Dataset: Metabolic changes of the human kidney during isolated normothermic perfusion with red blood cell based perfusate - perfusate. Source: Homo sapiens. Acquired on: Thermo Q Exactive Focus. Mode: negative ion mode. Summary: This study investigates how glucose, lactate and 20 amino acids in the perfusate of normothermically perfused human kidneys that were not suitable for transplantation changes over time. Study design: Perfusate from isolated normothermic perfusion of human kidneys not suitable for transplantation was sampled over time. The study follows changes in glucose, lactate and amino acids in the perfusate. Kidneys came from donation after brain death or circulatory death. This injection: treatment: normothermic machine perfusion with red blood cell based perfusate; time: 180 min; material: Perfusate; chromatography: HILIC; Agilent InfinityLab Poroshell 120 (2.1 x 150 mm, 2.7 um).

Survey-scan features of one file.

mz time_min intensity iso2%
254.371 1.49 9.9e7 1
253.365 1.49 2.3e7 -
314.392 1.49 3.3e6 10
252.359 1.49 3.0e6 -
293.176 1.49 1.9e6 -
199.170 1.49 1.6e6 -
297.243 1.49 8.0e5 -
300.376 1.49 5.6e5 -
595.494 1.49 5.4e5 -
509.749 1.49 5.0e5 -
336.374 1.49 4.4e5 -
593.479 1.49 4.1e5 -
185.155 1.49 3.7e5 -
467.374 1.49 3.7e5 -
301.238 1.49 3.4e5 -
271.228 1.49 3.1e5 -
299.259 1.49 3.0e5 -
251.352 1.49 2.8e5 -
539.432 1.49 2.8e5 -
157.123 1.50 5.7e6 -
129.056 1.50 3.2e6 2
167.020 1.50 4.9e5 -
151.051 1.50 3.8e5 -
201.150 1.50 3.5e5 -
113.097 1.50 3.2e5 -
453.177 1.50 3.0e5 -
346.099 1.50 4.9e6 -
286.078 1.50 2.0e6 6
348.095 1.50 3.0e5 -
166.054 1.51 1.2e6 4
133.051 1.51 3.0e5 -
347.102 1.52 5.6e5 -
166.984 1.53 3.0e5 -
84.009 1.55 4.9e5 -
155.874 1.57 6.6e5 -
157.872 1.57 3.5e5 -
108.996 1.61 2.8e5 -
141.017 1.64 7.7e6 -
159.103 1.65 3.9e5 -
234.976 1.65 2.9e5 -
89.024 1.65 4.8e5 -
146.966 1.67 2.4e6 -
243.899 1.70 1.4e6 -
245.895 1.70 5.3e5 14
216.880 1.72 5.9e5 -
132.868 1.73 7.2e5 -
134.865 1.73 5.3e5 -
218.876 1.74 3.2e5 -
191.858 1.74 6.4e5 -
189.861 1.75 8.1e5 -
135.895 1.80 1.3e6 -
137.892 1.80 3.2e5 -
134.895 1.80 1.3e7 -
136.892 1.80 3.7e6 -
132.900 1.80 7.4e5 -
117.004 1.87 4.6e5 -
182.093 1.89 7.8e5 -
130.944 1.90 1.9e6 -
94.981 1.90 1.0e6 -
172.958 1.90 5.0e5 -
169.017 1.90 3.3e5 -
116.972 1.90 2.8e5 -
115.921 1.90 2.5e6 3
165.019 1.90 1.3e6 -
132.923 1.90 3.6e5 -
155.002 1.93 6.2e6 3
156.001 1.93 3.0e5 -
118.927 1.94 4.0e5 -
303.233 1.98 5.6e5 -
281.249 1.99 2.0e7 -
117.929 1.99 1.6e6 -
377.236 1.99 1.1e6 -
317.225 1.99 9.5e5 30
224.062 1.99 6.4e5 -
311.168 1.99 5.1e5 -
121.031 1.99 4.6e5 -
311.295 1.99 2.8e5 -
116.928 1.99 1.4e7 -
279.233 1.99 4.1e6 -
87.009 1.99 3.2e6 -
379.252 1.99 1.6e6 2
114.934 1.99 6.3e5 -
345.281 1.99 4.1e5 -
265.148 1.99 3.0e5 -
283.264 2.00 2.8e7 2
253.217 2.00 2.8e6 -
269.249 2.00 1.2e6 -
319.241 2.00 1.1e6 26
80.917 2.00 7.2e5 -
78.919 2.00 6.6e5 -
325.184 2.00 5.0e5 -
267.233 2.00 3.3e5 -
337.236 2.00 3.1e5 -
339.199 2.00 3.0e5 20
255.233 2.01 5.0e7 1
351.220 2.01 2.6e6 3
241.217 2.01 1.6e6 -
350.359 2.01 1.1e6 -
291.209 2.01 8.9e5 34
315.254 2.01 6.3e5 103
330.919 2.01 3.5e5 53
225.008 2.01 3.3e5 -
313.191 2.01 3.0e5 33
254.371 2.01 2.5e7 1
253.365 2.01 5.7e6 -
227.202 2.01 2.9e6 -
151.051 2.01 1.1e6 -
314.392 2.01 7.1e5 52
252.359 2.01 6.8e5 -
278.995 2.01 3.9e5 -
290.348 2.01 3.0e5 32
322.055 2.02 3.3e6 36
130.957 2.02 9.6e5 -
115.040 2.02 6.3e5 -
141.092 2.02 4.5e5 -
132.954 2.02 3.4e5 -
143.108 2.02 2.1e7 -
92.928 2.02 1.6e6 -
94.925 2.02 1.0e6 -
119.947 2.02 5.8e5 -
199.170 2.02 5.8e5 -
96.970 2.03 1.2e6 -
277.144 2.03 6.1e5 -
98.967 2.03 4.2e5 -
380.014 2.03 3.2e5 -
157.123 2.04 5.0e6 -
129.056 2.06 3.8e6 -
293.176 2.06 2.8e5 -
194.906 2.11 2.0e6 -
129.092 2.13 7.3e5 -
195.906 2.13 3.0e5 -
132.868 2.24 8.1e5 -
134.865 2.24 6.1e5 -
115.076 2.25 6.7e5 -
135.031 2.28 3.8e6 -
152.029 3.08 3.7e5 -
173.005 3.17 5.8e5 -
135.031 3.21 7.4e6 -
151.026 3.22 6.6e6 -
171.008 3.22 1.9e6 -
70.946 3.34 2.2e6 -
72.943 3.34 1.8e6 -
87.973 3.34 1.2e6 -
125.946 3.34 6.9e5 -
123.949 3.34 6.7e5 -
108.920 3.34 3.8e5 -
106.923 3.34 3.5e5 -
195.976 3.37 1.9e6 -
197.973 3.37 9.7e5 -
193.979 3.38 1.5e6 -
198.954 3.38 3.9e5 -
140.976 3.43 3.2e6 -
89.970 3.44 8.9e5 -
142.973 3.45 3.3e6 -
144.970 3.45 1.1e6 -
330.919 3.45 3.8e5 -
74.940 3.51 3.4e5 -
158.939 3.55 7.7e5 -
208.935 3.58 4.7e5 -
164.839 3.65 1.0e6 -
163.840 3.66 2.9e5 -
148.028 3.67 2.6e6 35
162.842 3.67 8.7e5 -
220.971 3.67 6.4e5 -
252.941 3.67 4.4e5 -
166.835 3.67 4.3e5 -
165.837 3.67 2.8e5 -
159.939 3.70 5.5e5 -
174.964 3.71 5.4e5 -
238.913 3.78 4.6e5 -
160.935 3.88 2.1e6 -
112.052 3.97 3.7e6 -
146.046 4.08 3.4e5 -
117.056 4.09 5.3e5 -
135.971 4.11 4.1e5 -
137.892 4.11 3.7e5 -
134.895 4.15 1.4e7 -
136.892 4.15 4.1e6 -
119.947 4.15 5.3e5 -
135.895 4.16 1.5e6 -
132.900 4.16 8.0e5 -
146.966 4.34 2.6e6 -
189.861 4.37 3.3e5 -
133.077 4.60 4.3e5 -
109.041 4.96 3.7e5 -
216.880 4.96 3.1e5 -
243.899 5.13 6.5e5 -
146.983 5.52 4.8e5 -
171.027 5.55 9.1e5 -
158.072 5.55 8.8e5 -
376.110 5.58 4.0e5 -
185.012 5.58 3.5e5 -
179.056 5.58 2.4e6 -
89.024 5.60 7.9e7 -
187.042 5.63 2.2e7 1
186.046 5.63 5.3e6 -
201.038 5.63 1.4e6 -
91.028 5.64 5.2e5 -
103.040 6.82 5.9e5 -
73.029 7.30 7.8e5 -
